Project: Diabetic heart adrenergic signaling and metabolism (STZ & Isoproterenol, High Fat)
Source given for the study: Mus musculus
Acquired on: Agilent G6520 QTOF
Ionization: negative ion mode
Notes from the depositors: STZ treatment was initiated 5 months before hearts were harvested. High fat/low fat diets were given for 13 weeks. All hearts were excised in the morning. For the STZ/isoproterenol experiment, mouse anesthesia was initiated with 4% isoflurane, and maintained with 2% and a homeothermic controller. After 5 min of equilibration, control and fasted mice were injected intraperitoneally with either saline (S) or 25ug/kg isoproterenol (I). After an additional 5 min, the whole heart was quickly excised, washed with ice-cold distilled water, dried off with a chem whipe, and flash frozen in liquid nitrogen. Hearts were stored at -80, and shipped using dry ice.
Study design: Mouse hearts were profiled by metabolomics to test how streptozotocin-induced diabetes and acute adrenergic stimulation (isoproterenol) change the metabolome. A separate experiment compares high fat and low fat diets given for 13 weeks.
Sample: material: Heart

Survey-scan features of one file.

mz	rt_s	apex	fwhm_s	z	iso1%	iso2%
293.891	1226	1.3e3	31	-	-	-
314.905	1226	9.3e2	58	-	-	-
197.960	1226	8.3e2	11	-	-	-
505.286	1226	6.7e2	10	-	-	-
366.891	1227	1.5e3	40	-	-	-
311.906	1227	1.1e3	16	-	-	-
297.823	1228	1.0e3	24	-	-	-
313.906	1228	6.4e2	55	-	-	-
275.109	1228	6.4e2	10	-	-	-
198.902	1229	7.5e2	10	-	-	-
505.278	1229	6.4e2	12	-	-	-
434.299	1230	1.0e3	17	-	-	-
299.822	1230	7.1e2	40	-	-	-
162.839	1230	6.2e2	21	-	-	-
352.860	1231	8.7e2	39	-	-	-
462.276	1231	8.3e2	7	-	-	-
160.841	1231	6.9e2	10	-	-	-
257.819	1231	6.3e2	16	-	-	-
423.276	1232	8.3e2	83	-	-	-
270.908	1232	7.6e2	7	-	-	-
216.915	1232	6.2e2	26	-	-	-
316.882	1232	6.0e2	17	-	-	-
209.935	1233	1.2e3	24	-	-	-
268.902	1233	1.2e3	31	-	-	-
247.046	1233	7.7e2	21	-	-	-
230.916	1233	7.7e2	30	-	-	-
440.875	1233	6.8e2	22	-	-	-
174.061	1233	6.6e2	11	-	-	-
463.272	1235	1.2e3	42	-	-	-
350.864	1235	6.8e2	15	-	-	-
294.892	1237	1.3e3	10	-	-	-
488.291	1237	8.9e2	13	-	-	-
197.957	1237	6.4e2	32	-	-	-
289.911	1238	1.2e3	36	-	-	-
462.270	1238	8.3e2	18	-	-	-
325.019	1238	8.2e2	47	-	-	-
365.891	1238	7.4e2	30	-	-	-
397.864	1238	6.3e2	34	-	-	-
432.265	1238	6.0e2	74	-	-	-
515.280	1239	6.0e2	27	-	-	-
311.904	1240	1.1e3	10	-	-	-
435.286	1240	8.6e2	18	-	-	-
477.270	1240	7.3e2	18	-	-	-
174.059	1240	7.0e2	33	-	-	-
290.906	1241	7.5e2	21	-	-	-
416.271	1242	7.0e2	76	-	-	-
475.296	1243	6.2e2	11	-	-	-
959.972	1244	9.4e2	73	-	-	-
195.032	1244	6.4e2	10	-	-	-
693.973	1244	6.0e2	40	-	-	-
282.082	1246	6.6e2	13	-	-	-
461.999	1247	1.3e3	15	-	-	-
504.305	1247	7.5e2	9	-	-	-
211.000	1249	1.2e3	16	-	-	-
283.265	1249	1.1e3	42	-	-	-
428.834	1249	6.4e2	10	-	-	-
482.001	1249	6.0e2	11	-	-	-
595.982	1250	1.2e3	11	1	45	-
544.003	1250	1.2e3	15	-	-	-
282.085	1250	6.9e2	12	-	-	-
457.962	1251	7.3e2	14	-	-	-
363.222	1251	7.1e2	9	-	-	-
465.027	1251	6.3e2	18	-	-	-
150.042	1252	1.5e3	16	-	-	-
435.983	1252	1.1e3	18	-	-	-
763.060	1252	6.5e2	10	-	-	-
603.961	1253	1.1e3	117	-	-	-
443.991	1253	9.5e2	13	-	-	-
769.072	1253	9.2e2	11	-	-	-
421.014	1253	8.7e2	9	-	-	-
319.045	1254	8.1e2	16	-	-	-
397.870	1257	6.0e2	8	-	-	-
117.929	1258	9.7e2	8	-	-	-
841.971	1259	1.4e3	10	1	23	-
259.924	1259	9.1e2	8	-	-	-
192.913	1260	1.5e3	11	-	-	-
428.839	1260	1.2e3	13	-	-	-
463.271	1260	1.1e3	32	-	-	-
135.895	1260	1.1e3	7	-	-	-
435.285	1260	9.4e2	33	-	-	-
159.893	1261	1.3e3	13	-	-	-
247.046	1261	7.7e2	15	-	-	-
477.271	1261	7.1e2	12	-	-	-
504.297	1261	6.0e2	17	-	-	-
352.858	1262	1.4e3	31	1	29	-
259.921	1262	1.3e3	57	-	-	-
138.938	1262	7.6e2	24	-	-	-
332.916	1262	6.3e2	5	-	-	-
475.297	1262	6.2e2	15	-	-	-
270.897	1263	1.2e3	12	-	-	-
390.255	1263	9.1e2	52	-	-	-
434.298	1264	1.2e3	67	-	-	-
260.921	1264	9.6e2	22	-	-	-
230.916	1264	8.6e2	32	-	-	-
297.825	1264	8.1e2	9	-	-	-
416.265	1264	7.8e2	11	-	-	-
488.281	1264	7.2e2	9	-	-	-
255.237	1265	8.5e2	6	-	-	-
501.264	1265	8.1e2	35	-	-	-
235.922	1265	6.4e2	8	-	-	-
313.912	1265	6.1e2	4	-	-	-
260.919	1266	1.1e3	48	-	-	-
462.267	1266	7.0e2	15	-	-	-
318.883	1267	7.0e2	16	-	-	-
318.887	1268	8.9e2	24	-	-	-
297.822	1270	9.8e2	35	-	-	-
408.279	1270	8.2e2	9	-	-	-
581.365	1271	7.1e2	8	1	56	-
313.907	1271	6.8e2	15	-	-	-
462.273	1271	6.6e2	29	-	-	-
138.941	1271	6.2e2	6	-	-	-
294.890	1272	1.4e3	31	-	-	-
314.907	1272	1.1e3	23	-	-	-
289.909	1272	1.0e3	23	-	-	-
299.820	1272	6.1e2	32	-	-	-
176.046	1273	8.7e2	90	-	-	-
276.930	1273	6.1e2	13	-	-	-
290.908	1274	1.0e3	17	-	-	-
365.890	1274	6.8e2	21	-	-	-
398.864	1275	7.1e2	46	-	-	-
116.959	1276	1.6e3	23	-	-	-
215.914	1276	6.4e2	37	-	-	-
311.907	1277	1.3e3	53	-	-	-
473.279	1277	8.4e2	74	-	-	-
330.923	1277	7.1e2	9	-	-	-
477.270	1277	5.9e2	11	-	-	-
503.279	1278	8.2e2	31	-	-	-
488.288	1279	8.1e2	15	-	-	-
235.923	1279	7.4e2	21	-	-	-
366.889	1280	1.6e3	31	-	-	-
192.908	1280	6.8e2	12	-	-	-
370.871	1281	1.0e3	22	-	-	-
318.888	1281	7.8e2	34	-	-	-
501.262	1281	6.5e2	11	-	-	-
176.902	1282	1.4e3	8	-	-	-
335.903	1282	1.3e3	38	-	-	-
197.957	1282	7.2e2	24	-	-	-
325.018	1283	1.2e3	13	-	-	-
503.274	1283	9.2e2	18	-	-	-
380.906	1283	7.0e2	61	-	-	-
138.939	1284	9.2e2	18	-	-	-
156.946	1285	1.6e3	26	-	-	-
293.892	1285	1.5e3	45	-	-	-
440.873	1285	9.8e2	60	-	-	-
515.286	1285	6.6e2	7	-	-	-
338.897	1286	1.1e3	38	-	-	-
447.275	1286	1.0e3	44	1	40	-
477.276	1286	6.7e2	6	-	-	-
313.910	1286	6.2e2	9	-	-	-
137.025	1286	6.2e2	9	-	-	-
488.283	1287	7.5e2	16	-	-	-
475.298	1287	6.3e2	22	-	-	-
450.313	1288	6.2e2	12	-	-	-
287.915	1291	1.5e3	7	-	-	-
176.045	1291	9.7e2	23	-	-	-
290.904	1291	6.4e2	16	-	-	-
189.042	1291	6.1e2	7	-	-	-
398.861	1291	6.0e2	10	-	-	-
501.268	1291	5.9e2	9	-	-	-
408.281	1292	8.0e2	49	-	-	-
428.841	1292	6.4e2	16	-	-	-
174.058	1293	8.7e2	50	-	-	-
456.830	1294	7.2e2	30	-	-	-
338.902	1294	6.8e2	6	-	-	-
390.259	1294	6.7e2	14	-	-	-
610.973	1294	6.1e2	12	-	-	-
352.859	1295	1.3e3	36	-	-	-
457.967	1295	8.3e2	9	-	-	-
395.870	1295	7.4e2	37	-	-	-
534.943	1296	1.4e3	11	-	-	-
400.976	1296	9.7e2	19	-	-	-
454.918	1296	7.6e2	11	-	-	-
456.836	1296	7.1e2	17	-	-	-
516.937	1297	1.5e3	10	-	-	-
198.999	1297	1.3e3	10	-	-	-
352.996	1297	1.1e3	14	-	-	-
464.956	1297	9.2e2	11	-	-	-
342.972	1297	9.0e2	14	-	-	-
574.996	1297	8.3e2	12	-	-	-
78.960	1297	6.9e2	10	-	-	-
370.921	1297	6.6e2	11	-	-	-
351.861	1297	6.5e2	29	-	-	-
354.960	1298	1.6e3	20	-	-	-
430.972	1298	1.4e3	9	-	-	-
195.049	1298	1.4e3	15	-	-	-
229.012	1298	1.3e3	18	-	-	-
588.993	1298	1.2e3	11	-	-	-
671.112	1298	9.3e2	5	-	-	-
474.844	1299	1.6e3	19	1	29	32
437.964	1299	8.7e2	12	-	-	-
138.981	1299	8.1e2	19	-	-	-
233.046	1299	7.5e2	5	-	-	-
116.947	1300	1.2e3	6	-	-	-
489.274	1300	9.3e2	6	-	-	-
338.896	1300	9.3e2	23	-	-	-
334.952	1300	9.1e2	17	-	-	-
416.272	1300	7.4e2	34	-	-	-
96.970	1301	1.4e3	15	-	-	-
534.812	1301	9.7e2	15	-	-	-
398.868	1301	7.8e2	21	-	-	-
514.948	1301	7.6e2	11	-	-	-
289.034	1301	6.3e2	15	-	-	-
160.962	1301	6.3e2	14	-	-	-
397.866	1302	1.1e3	39	-	-	-
260.923	1302	8.2e2	6	-	-	-
297.822	1302	6.2e2	14	-	-	-
314.966	1303	6.4e2	13	-	-	-
116.953	1304	1.4e3	10	-	-	-
503.278	1304	7.3e2	27	-	-	-
289.909	1304	6.5e2	9	-	-	-
150.939	1304	6.0e2	33	-	-	-
176.047	1305	7.1e2	13	-	-	-
132.929	1305	5.9e2	13	-	-	-
259.022	1306	7.8e2	7	-	-	-
395.867	1307	8.9e2	10	-	-	-
268.898	1307	7.4e2	11	-	-	-
370.871	1307	7.0e2	4	-	-	-
120.038	1308	7.2e2	111	-	-	-
275.217	1309	1.1e3	10	-	-	-
198.999	1310	1.6e3	15	-	-	-
489.280	1310	9.4e2	63	-	-	-
333.023	1310	7.5e2	13	-	-	-
380.904	1311	8.1e2	38	-	-	-
426.094	1311	7.0e2	14	-	-	-
488.284	1311	6.8e2	20	-	-	-
440.878	1312	9.1e2	8	-	-	-
493.132	1312	6.9e2	12	-	-	-
116.961	1313	1.4e3	23	-	-	-
462.273	1313	6.8e2	8	-	-	-
1040.037	1314	9.3e2	297	-	-	-
489.056	1314	8.7e2	24	-	-	-
283.263	1314	8.5e2	35	-	-	-
250.981	1314	7.6e2	9	-	-	-
447.271	1314	7.1e2	14	-	-	-
379.990	1314	7.1e2	24	-	-	-
434.290	1314	6.7e2	6	-	-	-
217.014	1314	5.9e2	14	-	-	-
255.234	1315	9.9e2	34	-	-	-
405.030	1315	8.9e2	8	-	-	-
234.986	1315	8.3e2	10	-	-	-
169.008	1315	7.5e2	6	-	-	-
248.979	1316	9.7e2	16	-	-	-
283.267	1316	8.2e2	17	-	-	-
117.018	1316	8.1e2	11	-	-	-
391.034	1316	7.4e2	9	-	-	-
108.992	1316	7.2e2	6	-	-	-
197.960	1317	9.1e2	12	-	-	-
438.087	1317	7.8e2	10	-	-	-
275.222	1318	7.8e2	25	-	-	-
438.095	1318	6.0e2	6	-	-	-
194.940	1319	1.2e3	5	-	-	-
424.096	1319	1.0e3	13	-	-	-
300.017	1319	8.4e2	25	-	-	-
423.277	1319	6.6e2	9	-	-	-
432.939	1320	1.0e3	21	-	-	-
377.995	1321	1.3e3	30	-	-	-
821.042	1321	7.7e2	15	-	-	-
412.077	1322	1.1e3	13	-	-	-
375.975	1322	1.1e3	30	-	-	-
540.052	1322	7.6e2	15	-	-	-
750.052	1323	1.1e3	19	-	-	-
484.966	1324	1.5e3	16	-	-	-
657.976	1324	1.5e3	13	-	-	-
272.958	1324	1.1e3	15	-	-	-
426.024	1324	9.5e2	17	-	-	-
241.978	1324	7.9e2	14	-	-	-
699.979	1324	7.6e2	6	-	-	-
509.959	1324	7.4e2	19	-	-	-
621.248	1324	6.9e2	10	-	-	-
703.024	1325	8.8e2	13	-	-	-
723.978	1325	6.6e2	13	-	-	-
783.027	1325	6.3e2	6	-	-	-
338.901	1325	6.0e2	6	-	-	-
255.233	1326	1.0e3	32	-	-	-
829.004	1326	7.5e2	12	-	-	-
705.983	1327	1.4e3	17	1	33	-
754.061	1327	1.1e3	11	-	-	-
697.996	1327	9.6e2	12	1	35	-
761.041	1327	6.3e2	10	2	51	-
764.548	1330	9.6e2	14	-	-	-
692.022	1330	6.7e2	11	-	-	-
711.950	1330	6.2e2	7	-	-	-
1015.998	1331	6.4e2	26	-	-	-
156.946	1332	1.5e3	50	-	-	-
229.011	1332	7.1e2	20	-	-	-
950.042	1332	6.0e2	8	-	-	-
365.940	1333	1.2e3	7	-	-	-
287.961	1333	8.6e2	7	-	-	-
96.969	1333	8.4e2	10	-	-	-
348.924	1333	6.8e2	6	-	-	-
197.957	1334	8.5e2	34	-	-	-
522.894	1334	7.2e2	5	-	-	-
199.953	1334	6.0e2	11	-	-	-
176.927	1335	8.3e2	7	-	-	-
434.292	1335	6.1e2	13	-	-	-
370.983	1335	6.0e2	4	-	-	-
434.299	1336	6.1e2	26	-	-	-
214.915	1337	1.4e3	9	-	-	-
351.001	1337	1.3e3	8	-	-	-
283.262	1337	8.1e2	9	-	-	-
276.931	1337	6.0e2	7	-	-	-
196.905	1338	1.5e3	7	-	-	-
447.275	1338	7.7e2	34	-	-	-
967.002	1338	6.2e2	23	-	-	-
318.886	1339	7.8e2	23	-	-	-
152.987	1340	1.3e3	7	-	-	-
233.045	1342	9.3e2	16	-	-	-
388.903	1342	8.4e2	5	-	-	-
435.281	1342	7.6e2	21	-	-	-
398.866	1343	9.0e2	13	-	-	-
137.937	1344	8.8e2	8	-	-	-
188.941	1344	7.6e2	26	-	-	-
463.275	1344	7.3e2	20	-	-	-
313.906	1344	6.9e2	33	-	-	-
408.280	1344	6.5e2	20	-	-	-
316.885	1344	6.1e2	24	-	-	-
440.872	1345	1.2e3	41	-	-	-
503.280	1346	6.7e2	18	-	-	-
366.892	1347	1.2e3	21	-	-	-
235.920	1347	7.8e2	13	-	-	-
473.282	1347	6.0e2	27	-	-	-
195.908	1349	9.4e2	30	-	-	-
518.849	1349	6.9e2	24	-	-	-
275.105	1349	6.2e2	21	-	-	-
294.889	1350	1.2e3	24	-	-	-
463.268	1350	8.7e2	9	-	-	-
503.273	1350	6.6e2	14	-	-	-
350.861	1351	1.2e3	32	-	-	-
423.275	1351	6.8e2	82	-	-	-
293.891	1352	1.2e3	28	-	-	-
176.896	1352	1.1e3	9	-	-	-
247.045	1352	7.8e2	7	-	-	-
209.936	1352	7.5e2	33	-	-	-
297.827	1352	6.6e2	12	-	-	-
456.831	1353	7.3e2	30	-	-	-
442.869	1354	7.4e2	22	-	-	-
299.819	1354	6.4e2	22	-	-	-
352.860	1355	1.3e3	30	-	-	-
255.232	1356	8.0e2	5	-	-	-
138.939	1356	7.7e2	33	-	-	-
711.939	1356	7.0e2	53	-	-	-
318.883	1357	1.2e3	13	-	-	-
474.843	1357	1.1e3	44	1	41	-
273.884	1357	1.1e3	28	-	-	-
268.902	1357	9.1e2	20	-	-	-
395.868	1357	8.9e2	31	-	-	-
289.911	1357	7.9e2	29	-	-	-
146.028	1357	7.5e2	10	-	-	-
290.906	1357	7.4e2	18	-	-	-
365.887	1357	6.7e2	7	-	-	-
150.939	1357	6.0e2	14	-	-	-
132.932	1360	6.5e2	17	-	-	-
134.896	1361	8.3e2	63	-	-	-
501.262	1361	6.2e2	34	-	-	-
449.293	1362	7.9e2	16	-	-	-
316.882	1364	6.0e2	7	-	-	-
230.920	1365	7.3e2	7	-	-	-
503.278	1365	6.6e2	18	-	-	-
380.904	1367	8.9e2	22	-	-	-
200.963	1367	6.3e2	6	-	-	-
348.927	1368	1.2e3	16	-	-	-
138.979	1368	9.6e2	16	-	-	-
361.038	1368	8.8e2	17	-	-	-
174.059	1368	7.0e2	62	-	-	-
283.264	1368	7.0e2	52	-	-	-
504.881	1369	8.5e2	12	-	-	-
178.888	1369	7.3e2	13	-	-	-
434.298	1369	7.1e2	15	-	-	-
278.939	1369	6.0e2	7	-	-	-
394.924	1370	1.5e3	10	-	-	-
138.928	1370	1.5e3	10	-	-	-
426.903	1370	1.2e3	18	-	-	-
236.912	1370	8.5e2	15	-	-	-
436.881	1370	7.6e2	6	-	-	-
204.922	1370	7.5e2	12	-	-	-
270.946	1371	9.5e2	16	-	-	-
227.943	1372	1.0e3	16	-	-	-
132.929	1372	7.9e2	14	-	-	-
384.901	1372	6.8e2	6	-	-	-
245.954	1373	1.1e3	16	-	-	-
384.895	1373	5.9e2	18	-	-	-
480.883	1374	1.1e3	10	-	-	-
556.864	1374	1.1e3	15	-	-	-
496.892	1374	7.9e2	14	-	-	-
318.883	1374	7.1e2	12	-	-	-
500.840	1374	5.9e2	7	-	-	-
401.908	1375	1.5e3	18	-	-	-
141.015	1375	6.8e2	41	-	-	-
379.919	1376	6.8e2	13	-	-	-
216.918	1376	6.5e2	15	-	-	-
294.886	1377	9.9e2	11	-	-	-
380.905	1378	8.7e2	22	-	-	-
380.909	1379	7.5e2	10	-	-	-
489.279	1379	6.4e2	22	-	-	-
398.862	1380	8.3e2	34	-	-	-
447.275	1380	7.3e2	54	-	-	-
442.868	1382	8.1e2	39	-	-	-
332.915	1382	7.6e2	28	-	-	-
290.905	1382	7.0e2	14	-	-	-
275.106	1382	6.4e2	20	-	-	-
